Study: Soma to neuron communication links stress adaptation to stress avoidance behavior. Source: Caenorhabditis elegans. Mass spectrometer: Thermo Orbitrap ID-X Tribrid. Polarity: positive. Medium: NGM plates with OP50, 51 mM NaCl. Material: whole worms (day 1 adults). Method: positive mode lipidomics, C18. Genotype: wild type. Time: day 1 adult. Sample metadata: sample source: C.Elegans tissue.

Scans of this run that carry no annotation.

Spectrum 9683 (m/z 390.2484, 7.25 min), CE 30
data = [(149.0233, 100), (232.8133, 15), (177.4964, 14), (84.6517, 13), (139.7141, 13), (65.6947, 13), (100.5479, 13), (183.7704, 12)]

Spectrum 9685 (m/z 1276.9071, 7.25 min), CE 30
data = [(337.7917, 100), (261.2721, 87), (139.4125, 86)]

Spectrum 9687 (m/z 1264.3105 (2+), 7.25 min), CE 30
data = [(667.4703, 100), (850.5371, 62), (791.4650, 48), (668.4756, 23), (851.5397, 23), (792.4666, 15), (608.4462, 7), (224.0677, 7), (1281.0857, 7), (998.7444, 6), (184.4748, 6), (254.5508, 6), (293.7684, 5)]

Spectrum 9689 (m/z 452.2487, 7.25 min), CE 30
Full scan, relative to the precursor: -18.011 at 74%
data = [(89.0598, 100), (331.0469, 97), (379.6011, 81), (62.7015, 78), (93.3727, 77), (54.7789, 72)]

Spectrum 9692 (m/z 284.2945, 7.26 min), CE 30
data = [(284.2932, 100), (243.2929, 72), (146.0528, 64), (104.0485, 57)]

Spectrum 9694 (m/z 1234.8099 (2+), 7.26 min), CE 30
data = [(184.0728, 100), (524.3156, 27), (377.9051, 19), (1493.7496, 18), (552.8491, 17), (173.6496, 17), (486.7170, 17)]

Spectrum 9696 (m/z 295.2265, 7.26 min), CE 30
data = [(132.2870, 100), (198.4094, 88)]

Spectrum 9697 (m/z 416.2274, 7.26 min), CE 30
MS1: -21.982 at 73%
data = [(236.9765, 100), (132.9517, 100), (217.7692, 90), (57.0252, 88), (75.9700, 87)]

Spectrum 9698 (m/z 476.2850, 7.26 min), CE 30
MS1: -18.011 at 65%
data = [(439.2451, 100), (79.1851, 99), (85.4427, 98), (99.7942, 97), (353.9293, 92), (59.8408, 89), (202.4025, 88), (320.8310, 87)]

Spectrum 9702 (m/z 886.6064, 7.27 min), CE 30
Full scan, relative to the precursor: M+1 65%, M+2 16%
data = [(184.0733, 100), (828.5579, 5)]

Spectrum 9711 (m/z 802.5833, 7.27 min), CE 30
data = [(184.0733, 100)]

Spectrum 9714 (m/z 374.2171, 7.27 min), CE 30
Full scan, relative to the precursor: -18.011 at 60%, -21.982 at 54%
data = [(58.1277, 100), (232.0752, 98), (253.3839, 94), (249.7214, 94), (141.3333, 90), (154.6537, 85), (250.9479, 79)]

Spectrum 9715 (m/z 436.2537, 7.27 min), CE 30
data = [(149.0233, 100), (153.9372, 86), (124.1576, 83), (99.0435, 75)]

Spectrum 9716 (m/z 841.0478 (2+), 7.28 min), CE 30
data = [(184.0731, 100), (668.4733, 11), (526.3234, 9), (667.4730, 8), (185.0755, 8), (852.5428, 6), (850.5335, 5), (669.4775, 5)]

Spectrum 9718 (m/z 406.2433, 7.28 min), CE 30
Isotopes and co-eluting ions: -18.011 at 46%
data = [(139.8971, 100), (94.9541, 87), (94.5756, 74), (54.4191, 69)]

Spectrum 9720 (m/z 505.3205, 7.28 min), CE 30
data = [(435.4982, 100), (355.9740, 93), (106.9353, 88), (301.6914, 85)]

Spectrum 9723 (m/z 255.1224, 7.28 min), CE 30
data = [(107.1407, 100), (82.0093, 98), (64.0885, 95), (67.0617, 94)]

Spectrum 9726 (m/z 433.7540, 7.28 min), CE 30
data = [(343.1937, 100), (341.1796, 66), (86.0964, 64), (294.0517, 53), (70.9599, 48)]

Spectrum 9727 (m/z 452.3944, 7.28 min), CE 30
data = [(89.0595, 100), (326.6041, 96), (86.0935, 87), (104.3548, 82), (136.2906, 77), (68.6247, 72)]

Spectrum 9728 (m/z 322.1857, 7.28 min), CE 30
data = [(53.8398, 100), (85.7637, 99), (178.4551, 97), (247.3405, 90), (188.6037, 90), (115.8087, 88)]

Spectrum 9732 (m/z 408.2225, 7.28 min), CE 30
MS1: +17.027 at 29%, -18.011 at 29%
data = [(372.9214, 100), (96.9485, 93), (225.3737, 91), (217.4379, 91), (75.6168, 86), (79.4438, 85), (190.3598, 78)]

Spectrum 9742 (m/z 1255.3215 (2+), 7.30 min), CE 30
data = [(184.0732, 100), (851.5261, 20), (668.4740, 18), (667.4593, 14), (185.0767, 14), (669.4812, 12), (526.3338, 11), (852.5422, 10), (1910.7794, 9), (231.4382, 9)]

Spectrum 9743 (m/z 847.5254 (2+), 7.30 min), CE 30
data = [(526.3287, 100), (524.3181, 73), (866.5009, 27), (184.0736, 21), (716.8091, 20), (343.1949, 19), (288.9985, 18), (598.8763, 17), (1469.8801, 17)]

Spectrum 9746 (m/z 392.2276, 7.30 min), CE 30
data = [(149.0232, 100), (150.0268, 48), (71.0856, 20), (352.0711, 12)]

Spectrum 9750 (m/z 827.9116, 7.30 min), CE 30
data = [(184.0734, 100)]

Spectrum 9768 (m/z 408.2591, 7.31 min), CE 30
data = [(164.2356, 100), (217.2457, 94), (50.3778, 87)]

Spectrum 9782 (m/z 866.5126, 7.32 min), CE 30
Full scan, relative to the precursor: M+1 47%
data = [(162.9552, 100), (807.4463, 74), (184.0728, 20), (866.5149, 17), (590.6757, 15)]

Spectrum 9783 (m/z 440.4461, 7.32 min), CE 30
data = [(231.0261, 100), (147.4061, 98), (220.7160, 97), (60.8017, 95), (90.7735, 93), (128.4524, 93), (213.8564, 84), (80.1454, 84)]

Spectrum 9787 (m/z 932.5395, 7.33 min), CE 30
data = [(667.4690, 100), (791.4662, 45), (850.5375, 39), (146.9817, 37), (184.0736, 35), (165.1502, 18), (799.8283, 17), (128.9288, 15), (313.2134, 14)]

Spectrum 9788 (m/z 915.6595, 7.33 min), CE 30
data = [(324.3513, 100), (184.0741, 99), (139.0557, 96), (109.9211, 75)]

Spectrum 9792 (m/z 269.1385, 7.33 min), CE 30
data = [(50.3747, 100), (202.1643, 98), (162.9683, 97), (56.2505, 95), (224.6731, 82)]

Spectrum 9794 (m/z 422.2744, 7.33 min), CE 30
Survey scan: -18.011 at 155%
data = [(289.8788, 100), (409.1382, 82), (52.0275, 81), (320.0264, 79), (158.9639, 78), (181.1135, 75), (179.9947, 73)]

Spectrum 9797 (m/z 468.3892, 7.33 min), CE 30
data = [(395.6103, 100), (133.0865, 87), (76.9685, 85)]

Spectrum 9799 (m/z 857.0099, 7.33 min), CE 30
data = [(524.3141, 100), (184.0735, 90), (526.3337, 51), (525.3197, 27), (597.4856, 18), (545.2270, 15), (289.1039, 15), (104.1073, 14)]

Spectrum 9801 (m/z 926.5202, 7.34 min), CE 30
data = [(526.3279, 100), (422.0514, 67), (866.5045, 66), (503.8792, 65), (926.5089, 61), (665.5599, 54), (622.2846, 53), (103.0871, 51)]

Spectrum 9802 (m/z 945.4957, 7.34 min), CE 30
data = [(184.0732, 100), (524.3146, 9), (301.0138, 8), (300.0143, 7), (828.5626, 5), (525.3145, 5), (526.3289, 4), (184.0521, 4)]

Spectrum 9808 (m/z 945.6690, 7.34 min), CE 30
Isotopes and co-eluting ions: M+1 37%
data = [(184.0732, 100), (300.0158, 10), (524.3127, 6), (828.5485, 6), (526.3283, 6), (302.0120, 5), (301.0130, 5)]

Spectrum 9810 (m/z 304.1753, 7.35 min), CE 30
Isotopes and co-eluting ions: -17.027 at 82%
data = [(75.2908, 100), (269.5538, 99), (110.2566, 95), (127.0761, 91), (125.3029, 88)]

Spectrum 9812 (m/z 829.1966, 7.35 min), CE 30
data = [(184.0734, 100), (185.0766, 5)]

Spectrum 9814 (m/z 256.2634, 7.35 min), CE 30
data = [(256.2631, 100), (138.2982, 20), (241.2070, 18), (203.3960, 17), (72.4334, 16)]

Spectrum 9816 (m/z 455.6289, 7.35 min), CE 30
data = [(302.5844, 100), (143.1585, 99), (310.5242, 98), (139.9263, 93), (238.3884, 92), (53.1237, 88)]

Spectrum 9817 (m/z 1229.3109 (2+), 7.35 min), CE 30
data = [(184.0734, 100), (850.5347, 17), (668.4777, 15), (260.0903, 12), (495.5562, 12)]

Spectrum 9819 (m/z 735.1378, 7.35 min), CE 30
data = [(102.0913, 100), (84.0806, 63), (521.4105, 62), (98.9313, 52)]

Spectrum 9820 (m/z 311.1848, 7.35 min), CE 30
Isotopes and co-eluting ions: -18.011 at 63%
data = [(70.0557, 100), (123.1166, 97), (51.0218, 87), (67.0854, 81)]

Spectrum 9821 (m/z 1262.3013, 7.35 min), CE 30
data = [(524.3143, 100), (526.3225, 83), (184.0740, 51), (467.2596, 36), (1170.7621, 34), (743.6754, 34), (631.2888, 32), (176.1848, 31), (722.9437, 31)]

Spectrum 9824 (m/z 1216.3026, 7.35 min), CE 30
data = [(184.0734, 100), (814.6987, 15), (667.4700, 14), (668.4835, 14), (816.3896, 13)]

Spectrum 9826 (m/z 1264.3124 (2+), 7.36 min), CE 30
data = [(667.4681, 100), (668.4748, 55), (850.5322, 45), (791.4653, 37), (851.5428, 36), (792.4660, 36), (669.4710, 17), (1948.2111, 11), (1630.3569, 10), (2235.9348, 10), (235.5906, 9), (249.5411, 8)]

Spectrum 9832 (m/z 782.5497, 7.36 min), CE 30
data = [(184.0729, 100), (185.0774, 31), (186.0783, 25), (268.2665, 8), (164.0086, 7), (117.8641, 7), (411.4554, 7)]

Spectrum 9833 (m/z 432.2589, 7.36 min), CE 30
data = [(88.1122, 100), (290.9765, 83), (126.8853, 79), (106.9398, 75)]

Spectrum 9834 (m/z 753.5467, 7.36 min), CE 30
data = [(184.0733, 100), (185.0765, 13)]

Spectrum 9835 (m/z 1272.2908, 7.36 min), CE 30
data = [(184.0735, 100), (524.3160, 39), (1021.3116, 23)]

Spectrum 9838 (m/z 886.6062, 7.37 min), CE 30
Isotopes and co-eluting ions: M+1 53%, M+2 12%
data = [(184.0733, 100), (828.5547, 4)]

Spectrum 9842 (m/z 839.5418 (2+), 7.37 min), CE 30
data = [(184.0731, 100), (667.4675, 25), (668.4757, 14), (526.3304, 10), (524.3123, 10), (791.4575, 7), (850.5425, 6), (851.5328, 5), (1269.3168, 5), (185.0781, 5), (793.0688, 4)]

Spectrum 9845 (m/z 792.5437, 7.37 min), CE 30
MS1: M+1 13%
data = [(184.0732, 100), (185.0772, 36), (186.0780, 19), (669.4794, 7), (86.0962, 7), (146.9817, 5), (97.9568, 4)]

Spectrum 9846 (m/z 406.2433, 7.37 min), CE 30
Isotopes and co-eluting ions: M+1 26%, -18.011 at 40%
data = [(88.1032, 100), (225.1535, 91), (78.0812, 85), (97.0647, 85)]

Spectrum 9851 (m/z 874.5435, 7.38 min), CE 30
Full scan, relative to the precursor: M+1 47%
data = [(597.4874, 100), (313.2732, 50), (332.4544, 40), (91.4730, 38), (128.7784, 35)]

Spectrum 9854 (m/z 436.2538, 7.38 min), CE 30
data = [(149.0231, 100), (88.0369, 48), (99.0434, 46), (63.9050, 44), (103.9811, 42), (149.8283, 38)]

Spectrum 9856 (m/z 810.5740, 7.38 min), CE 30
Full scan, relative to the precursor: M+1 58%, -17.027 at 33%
data = [(184.0732, 100), (86.0963, 5), (184.0522, 4), (752.5242, 4)]

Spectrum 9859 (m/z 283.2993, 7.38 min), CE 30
data = [(123.0808, 100), (91.0757, 88), (135.1166, 85), (76.0296, 79)]

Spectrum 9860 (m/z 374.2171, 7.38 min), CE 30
data = [(88.1118, 100), (285.5194, 92), (79.8836, 76)]

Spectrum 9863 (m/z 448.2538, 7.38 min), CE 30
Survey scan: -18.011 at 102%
data = [(88.1122, 100), (88.0119, 71), (115.0756, 64), (62.0695, 64)]

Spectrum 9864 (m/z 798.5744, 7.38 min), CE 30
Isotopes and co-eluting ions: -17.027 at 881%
data = [(184.0732, 100), (686.4580, 6), (161.0821, 5), (430.7282, 5)]

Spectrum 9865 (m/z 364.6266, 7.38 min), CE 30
data = [(101.0596, 100), (135.2639, 91), (148.6999, 77), (105.2387, 71), (180.5530, 69), (66.3859, 66), (151.2072, 62)]

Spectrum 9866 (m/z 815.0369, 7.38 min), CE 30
data = [(184.0731, 100), (631.4636, 16), (185.0761, 13), (86.0966, 10), (146.9821, 9), (125.8733, 6), (662.9343, 6), (354.9124, 5)]

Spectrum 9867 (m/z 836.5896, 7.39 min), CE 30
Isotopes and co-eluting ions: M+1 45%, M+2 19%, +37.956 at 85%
data = [(184.0734, 100), (185.0773, 9), (178.5942, 6), (156.8987, 6), (88.3990, 5)]

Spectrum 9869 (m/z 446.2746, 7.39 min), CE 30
data = [(88.1120, 100), (318.0689, 60), (278.2776, 58), (399.3798, 54)]

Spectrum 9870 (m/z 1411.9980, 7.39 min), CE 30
data = [(184.0730, 100), (1016.1144, 45), (265.0639, 44), (863.2893, 42)]

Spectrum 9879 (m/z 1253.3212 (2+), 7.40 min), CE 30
data = [(184.0734, 100), (620.0587, 33), (1001.8851, 29), (289.1325, 28), (174.3765, 28)]

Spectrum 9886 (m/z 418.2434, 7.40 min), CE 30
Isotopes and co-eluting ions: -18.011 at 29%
data = [(88.1118, 100), (82.5339, 77), (126.2021, 74), (120.8555, 73), (103.7819, 69), (70.7674, 69), (74.7949, 68), (84.2026, 67), (64.4019, 65), (212.8285, 64)]

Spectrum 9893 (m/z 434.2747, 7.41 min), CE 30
data = [(123.0803, 100), (54.2247, 91), (99.0445, 86), (267.4993, 82), (93.7798, 74), (58.0838, 71)]

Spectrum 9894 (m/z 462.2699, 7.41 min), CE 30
data = [(293.0101, 100), (116.4994, 96), (165.7838, 93), (50.6158, 87), (79.1057, 85), (58.1237, 82), (63.2132, 79)]

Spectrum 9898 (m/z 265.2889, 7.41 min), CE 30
data = [(77.3431, 100), (73.5337, 99), (238.5053, 98), (66.5709, 93), (53.7076, 91), (64.6776, 91), (52.1154, 88), (88.4478, 88), (74.5491, 85), (61.9552, 80)]

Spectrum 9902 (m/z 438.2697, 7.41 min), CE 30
data = [(61.6326, 100), (89.2040, 98), (430.3324, 94), (169.7224, 88), (219.3043, 86), (89.0591, 83), (239.3758, 83)]

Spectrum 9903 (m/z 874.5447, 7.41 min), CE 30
data = [(195.6830, 100), (126.9095, 97), (92.8785, 96)]
